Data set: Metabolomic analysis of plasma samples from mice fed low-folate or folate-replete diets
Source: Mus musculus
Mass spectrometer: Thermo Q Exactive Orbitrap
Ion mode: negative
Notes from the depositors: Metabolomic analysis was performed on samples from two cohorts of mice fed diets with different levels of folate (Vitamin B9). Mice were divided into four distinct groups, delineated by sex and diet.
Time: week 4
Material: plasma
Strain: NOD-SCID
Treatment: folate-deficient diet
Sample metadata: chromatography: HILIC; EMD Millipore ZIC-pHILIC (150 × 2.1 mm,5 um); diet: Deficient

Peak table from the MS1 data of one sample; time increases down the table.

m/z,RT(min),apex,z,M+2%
396.972,8.27,5.6e4,-,-
156.952,8.27,2.9e4,-,-
398.970,8.27,2.8e4,-,-
78.967,8.27,2.7e4,-,-
199.062,8.27,2.5e4,-,-
154.051,8.27,2.0e4,-,-
150.938,8.27,1.8e4,-,-
195.051,8.29,7.3e4,-,-
290.030,8.29,5.1e4,-,-
255.954,8.29,4.4e4,-,-
235.954,8.29,4.3e4,-,-
359.049,8.29,3.1e4,-,-
134.961,8.29,3.0e4,-,-
152.996,8.29,2.9e4,-,-
340.987,8.29,2.9e4,-,-
140.966,8.29,2.9e4,-,-
327.986,8.29,2.7e4,-,-
378.110,8.29,2.7e4,-,-
160.062,8.29,2.4e4,-,-
418.964,8.29,2.2e4,-,-
260.929,8.29,2.1e4,-,-
236.174,8.29,2.0e4,-,-
117.056,8.29,2.0e4,-,-
166.014,8.31,2.2e5,-,-
168.019,8.31,2.1e5,-,-
173.082,8.31,1.3e5,-,-
245.115,8.31,1.2e5,-,-
124.015,8.31,7.0e4,-,-
357.032,8.31,6.3e4,-,-
165.006,8.31,5.2e4,-,-
307.036,8.31,3.3e4,-,-
378.047,8.31,3.3e4,-,-
74.994,8.31,3.3e4,-,-
139.027,8.31,3.3e4,-,-
246.930,8.31,2.2e4,-,-
172.929,8.31,1.8e4,-,-
182.032,8.33,1.2e5,-,-
211.002,8.33,9.4e4,-,-
163.025,8.33,8.8e4,-,-
103.004,8.33,3.9e4,-,-
420.856,8.33,3.9e4,-,-
183.016,8.33,3.3e4,-,-
396.168,8.33,2.8e4,-,-
458.841,8.33,2.8e4,-,-
219.940,8.33,2.5e4,-,-
228.088,8.33,2.3e4,-,-
150.002,8.33,2.0e4,-,-
222.916,8.35,3.7e4,-,-
514.191,8.35,3.1e4,-,-
120.997,8.35,2.6e4,-,-
244.970,8.35,2.3e4,-,-
204.914,8.37,8.3e4,-,-
249.782,8.37,5.6e4,-,-
177.041,8.37,4.5e4,-,-
251.781,8.37,3.9e4,-,-
233.104,8.37,3.7e4,-,-
243.019,8.37,3.4e4,-,-
167.852,8.39,1.8e5,-,-
303.059,8.39,9.1e4,-,-
315.985,8.39,8.1e4,-,-
171.848,8.39,7.4e4,-,-
394.959,8.39,6.7e4,-,-
269.746,8.39,4.7e4,-,-
332.126,8.39,3.8e4,-,-
265.750,8.39,3.1e4,-,-
133.015,8.39,3.0e4,-,-
807.018,8.39,2.8e4,-,-
371.067,8.39,2.1e4,-,-
222.765,8.41,1.8e5,-,-
224.763,8.41,1.7e5,-,-
334.992,8.41,1.7e5,-,-
272.944,8.41,1.2e5,-,-
386.973,8.41,1.2e5,-,-
238.008,8.41,9.4e4,-,-
308.996,8.41,7.5e4,-,-
220.767,8.41,7.4e4,-,-
267.748,8.41,6.8e4,-,-
306.707,8.41,6.2e4,-,-
344.147,8.41,4.2e4,-,-
333.996,8.41,3.7e4,-,-
350.657,8.41,3.3e4,-,-
160.850,8.41,2.8e4,-,-
248.946,8.41,2.7e4,-,-
368.145,8.41,2.4e4,-,-
305.709,8.41,2.4e4,-,-
246.948,8.41,2.3e4,-,-
322.084,8.41,2.3e4,-,-
221.801,8.43,1.9e5,-,-
181.072,8.43,1.2e5,-,-
270.946,8.43,1.2e5,-,-
346.081,8.43,8.6e4,-,-
308.708,8.43,7.2e4,-,-
323.080,8.43,7.0e4,-,-
260.981,8.43,6.0e4,-,-
284.983,8.43,5.7e4,-,-
279.053,8.43,5.0e4,-,-
182.811,8.43,4.9e4,-,-
227.794,8.43,4.3e4,-,-
304.708,8.43,4.1e4,-,-
219.012,8.43,3.6e4,-,-
310.705,8.43,3.4e4,-,-
307.708,8.43,3.4e4,-,-
516.925,8.43,2.6e4,-,-
157.012,8.43,2.5e4,-,-
309.706,8.43,2.3e4,-,-
325.096,8.43,2.1e4,-,-
118.041,8.43,2.0e4,-,-
97.004,8.45,1.8e5,-,-
225.796,8.45,1.4e5,-,-
368.126,8.45,1.1e5,-,-
887.823,8.45,8.8e4,-,-
260.731,8.45,8.6e4,-,-
179.019,8.45,8.5e4,-,-
258.733,8.45,7.2e4,-,-
258.983,8.45,6.8e4,-,-
807.292,8.45,6.6e4,-,-
337.064,8.45,6.5e4,-,-
262.729,8.45,6.4e4,-,-
220.777,8.45,5.8e4,-,-
140.920,8.45,3.9e4,-,-
256.736,8.45,3.7e4,-,-
368.063,8.45,3.4e4,-,-
264.727,8.45,2.8e4,-,-
438.948,8.45,2.5e4,-,-
218.779,8.46,2.1e5,-,-
213.784,8.46,2.0e5,-,-
215.782,8.46,1.5e5,-,-
114.031,8.46,1.1e5,-,-
211.787,8.46,1.1e5,-,-
142.918,8.46,4.8e4,-,-
217.780,8.46,3.7e4,-,-
324.976,8.46,3.3e4,-,-
986.801,8.46,2.5e4,-,-
238.961,8.46,2.5e4,-,-
280.237,8.46,2.5e4,-,-
334.857,8.46,2.5e4,-,-
259.761,8.46,2.2e4,-,-
330.862,8.48,2.1e5,1,-
255.823,8.48,1.0e5,-,-
262.757,8.48,5.3e4,-,-
410.837,8.48,4.5e4,-,-
333.860,8.48,4.2e4,-,-
261.759,8.48,3.9e4,-,-
255.882,8.48,3.6e4,-,-
312.852,8.48,3.5e4,-,-
966.576,8.48,3.2e4,-,-
408.840,8.48,3.1e4,-,-
314.850,8.48,2.7e4,-,-
158.034,8.48,2.0e4,-,-
214.996,8.50,1.4e5,-,-
257.820,8.50,9.9e4,-,-
216.993,8.50,5.6e4,-,-
264.758,8.50,5.4e4,-,-
807.384,8.50,5.1e4,-,-
260.759,8.50,4.7e4,-,-
806.927,8.50,4.1e4,-,-
180.927,8.50,3.9e4,-,-
347.166,8.50,3.8e4,-,-
253.884,8.50,3.6e4,-,-
266.755,8.50,2.9e4,-,-
256.880,8.50,2.8e4,-,-
192.989,8.50,2.6e4,-,-
164.984,8.50,2.0e4,-,-
316.880,8.52,7.6e4,-,-
888.123,8.52,6.1e4,-,-
239.116,8.52,5.1e4,-,-
136.878,8.52,4.2e4,-,-
195.011,8.52,3.9e4,-,-
318.878,8.52,3.1e4,-,-
236.963,8.52,2.8e4,-,-
219.046,8.52,2.6e4,-,-
241.145,8.52,2.5e4,-,-
282.253,8.52,2.1e4,-,-
99.009,8.54,7.6e4,-,-
217.049,8.54,5.9e4,-,-
138.876,8.54,5.8e4,-,-
152.940,8.54,3.8e4,-,-
208.986,8.54,2.9e4,-,-
176.827,8.56,2.1e5,-,-
364.890,8.56,2.1e5,-,-
193.014,8.56,9.3e4,-,-
201.077,8.56,7.4e4,-,-
394.858,8.56,5.9e4,1,-
986.691,8.56,5.9e4,-,-
232.083,8.56,5.5e4,-,-
162.843,8.56,5.3e4,-,-
154.881,8.56,3.6e4,-,-
293.892,8.56,3.0e4,-,-
88.004,8.56,2.7e4,-,-
348.877,8.56,2.7e4,-,-
270.899,8.58,1.8e5,-,-
329.924,8.58,1.8e5,-,-
257.925,8.58,1.7e5,-,-
160.842,8.58,1.5e5,-,-
417.181,8.58,1.0e5,-,-
150.887,8.58,9.2e4,-,-
173.010,8.58,9.1e4,-,-
203.093,8.58,6.8e4,-,-
363.972,8.58,6.6e4,-,-
269.901,8.58,6.1e4,-,-
380.907,8.58,6.1e4,-,-
421.931,8.58,5.7e4,-,-
277.932,8.58,5.5e4,-,-
260.918,8.58,5.5e4,-,-
210.843,8.58,5.5e4,-,-
370.869,8.58,5.3e4,-,-
388.879,8.58,5.2e4,-,-
419.934,8.58,4.5e4,-,-
144.870,8.58,4.3e4,-,-
390.875,8.58,3.7e4,-,-
328.169,8.58,3.5e4,-,-
420.647,8.58,3.5e4,-,-
271.899,8.58,3.4e4,-,-
221.806,8.58,2.3e4,-,-
439.877,8.58,2.3e4,-,-
83.013,8.58,2.2e4,-,-
127.052,8.58,2.2e4,-,-
515.104,8.58,2.1e4,-,-
311.114,8.58,2.0e4,-,-
244.083,8.58,1.9e4,-,-
987.247,8.58,1.8e4,-,-
234.922,8.60,1.8e5,-,-
212.929,8.60,1.3e5,-,-
130.890,8.60,1.3e5,-,-
128.892,8.60,1.1e5,-,-
268.801,8.60,1.1e5,-,-
152.884,8.60,1.1e5,-,-
366.887,8.60,9.7e4,-,-
290.906,8.60,9.5e4,-,-
259.921,8.60,8.9e4,-,-
270.798,8.60,8.7e4,-,-
304.017,8.60,8.7e4,-,-
142.999,8.60,8.5e4,-,-
96.922,8.60,8.4e4,-,-
329.153,8.60,8.3e4,-,-
136.892,8.60,8.1e4,-,-
986.582,8.60,7.9e4,-,-
346.880,8.60,7.3e4,-,-
266.804,8.60,7.3e4,-,-
275.936,8.60,7.1e4,-,-
161.843,8.60,7.0e4,-,-
306.014,8.60,6.8e4,-,-
159.846,8.60,6.4e4,-,-
146.867,8.60,6.4e4,-,-
361.975,8.60,6.0e4,-,-
164.840,8.60,6.0e4,-,-
440.874,8.60,5.6e4,-,-
164.837,8.60,4.9e4,-,-
149.046,8.60,4.9e4,-,-
108.902,8.60,4.7e4,-,-
284.776,8.60,4.0e4,-,-
419.178,8.60,3.7e4,-,-
423.928,8.60,3.6e4,-,-
888.322,8.60,3.6e4,-,-
220.813,8.60,3.5e4,-,-
275.054,8.60,3.4e4,-,-
262.094,8.60,3.4e4,-,-
888.221,8.60,3.4e4,-,-
648.146,8.60,3.2e4,-,-
842.306,8.60,3.0e4,-,-
807.199,8.60,2.7e4,-,-
136.937,8.60,2.6e4,-,-
117.056,8.60,2.5e4,-,-
216.088,8.60,2.4e4,-,-
414.877,8.60,2.4e4,-,-
214.914,8.60,2.1e4,-,-
138.860,8.62,2.0e5,-,-
98.967,8.62,2.0e5,-,-
162.840,8.62,1.7e5,-,-
807.110,8.62,7.7e4,-,-
111.009,8.62,5.7e4,-,-
110.899,8.62,4.1e4,-,-
365.890,8.62,4.0e4,-,-
792.536,8.62,3.9e4,-,-
331.151,8.62,3.9e4,-,-
231.088,8.62,3.4e4,-,-
272.796,8.62,3.3e4,-,-
135.895,8.62,2.9e4,-,-
278.929,8.62,2.8e4,-,-
218.806,8.64,8.3e4,-,-
152.872,8.64,6.3e4,-,-
198.089,8.64,5.1e4,-,-
986.912,8.64,4.1e4,-,-
134.860,8.64,3.3e4,-,-
178.824,8.64,3.2e4,-,-
396.985,8.64,3.0e4,-,-
172.143,8.64,2.7e4,-,-
386.183,8.64,2.6e4,-,-
100.041,8.64,2.5e4,-,-
845.580,8.64,1.8e4,-,-
318.011,8.66,8.6e4,-,-
175.829,8.66,5.9e4,-,-
154.869,8.66,4.9e4,-,-
222.805,8.66,4.8e4,-,-
201.803,8.66,4.7e4,-,-
94.978,8.66,3.1e4,-,-
85.004,8.66,2.0e4,-,-
74.962,8.66,2.0e4,-,-
199.806,8.68,2.1e5,-,-
280.104,8.68,7.7e4,-,-
189.089,8.68,3.4e4,-,-
193.816,8.68,3.1e4,-,-
173.829,8.70,1.9e5,-,-
418.967,8.70,5.5e4,-,-
217.812,8.70,4.7e4,-,-
224.013,8.72,1.3e5,-,-
215.812,8.72,6.9e4,-,-
118.970,8.72,4.8e4,-,-
128.973,8.72,4.5e4,-,-
226.011,8.72,4.4e4,-,-
340.990,8.72,3.9e4,-,-
807.017,8.72,3.1e4,-,-
160.062,8.72,2.9e4,-,-
250.094,8.72,2.0e4,-,-
215.025,8.74,1.3e5,-,-
257.820,8.74,1.3e5,-,-
255.823,8.74,1.3e5,-,-
275.000,8.74,1.1e5,-,-
116.973,8.74,7.0e4,-,-
214.811,8.74,6.4e4,-,-
215.020,8.74,6.0e4,-,-
259.817,8.74,5.8e4,-,-
217.808,8.74,5.8e4,-,-
425.065,8.74,5.1e4,-,-
297.823,8.74,4.4e4,-,-
294.010,8.74,3.4e4,-,-
149.010,8.74,2.6e4,-,-
200.174,8.74,2.6e4,-,-
105.019,8.74,2.3e4,-,-
241.218,8.74,2.3e4,-,-
210.939,8.74,1.9e4,-,-
218.811,8.76,1.0e5,-,-
216.811,8.76,1.0e5,-,-
370.988,8.76,4.5e4,-,-
442.957,8.76,4.0e4,-,-
257.034,8.76,3.0e4,-,-
176.830,8.76,2.9e4,-,-
164.072,8.76,2.5e4,-,-
167.054,8.76,2.5e4,-,-
220.804,8.76,2.4e4,-,-
216.781,8.76,2.3e4,-,-
149.061,8.76,2.0e4,-,-
162.961,8.76,1.9e4,-,-
176.010,8.78,8.0e4,-,-
222.810,8.78,4.6e4,-,-
276.997,8.78,4.0e4,-,-
321.082,8.78,3.0e4,-,-
633.179,8.78,2.5e4,-,-
218.950,8.78,2.1e4,-,-
371.067,8.78,1.9e4,-,-
173.832,8.80,1.0e5,-,-
171.835,8.80,7.8e4,-,-
449.055,8.80,3.9e4,-,-
185.013,8.80,2.4e4,-,-
139.077,8.80,2.3e4,-,-
424.070,8.80,2.3e4,-,-
220.808,8.82,1.3e5,-,-
253.915,8.82,1.0e5,-,-
219.809,8.82,6.1e4,-,-
255.913,8.82,5.7e4,-,-
307.095,8.82,5.1e4,-,-
329.139,8.82,5.0e4,-,-
217.019,8.82,4.7e4,-,-
214.949,8.82,3.6e4,-,-
382.990,8.82,3.5e4,-,-
186.039,8.82,3.5e4,-,-
114.020,8.82,2.8e4,-,-
140.036,8.82,2.5e4,-,-
167.072,8.82,2.4e4,-,-
295.015,8.82,2.0e4,-,-
502.048,8.82,1.8e4,-,-
200.054,8.84,1.5e5,-,-
308.099,8.84,1.4e5,-,-
259.091,8.84,1.4e5,-,-
212.055,8.84,1.2e5,-,-
251.918,8.84,8.2e4,-,-
83.014,8.84,5.5e4,-,-
200.042,8.84,4.5e4,-,-
158.044,8.84,2.8e4,-,-
210.081,8.84,2.6e4,-,-
185.119,8.84,2.4e4,-,-
571.040,8.84,2.0e4,-,-
74.025,8.86,1.3e5,-,-
306.101,8.86,8.3e4,-,-
340.071,8.86,2.9e4,-,-
305.105,8.86,2.7e4,-,-
127.898,8.88,1.5e5,-,-
219.034,8.88,9.4e4,-,-
292.017,8.88,7.9e4,-,-
72.009,8.88,4.5e4,-,-
258.048,8.88,3.9e4,-,-
154.088,8.88,2.7e4,-,-
196.098,8.88,2.1e4,-,-
295.103,8.90,8.0e4,-,-
154.055,8.90,6.3e4,-,-
99.009,8.90,4.9e4,-,-
122.033,8.90,3.4e4,-,-
212.021,8.90,2.8e4,-,-
271.103,8.92,9.3e4,-,-
185.056,8.92,8.1e4,-,-
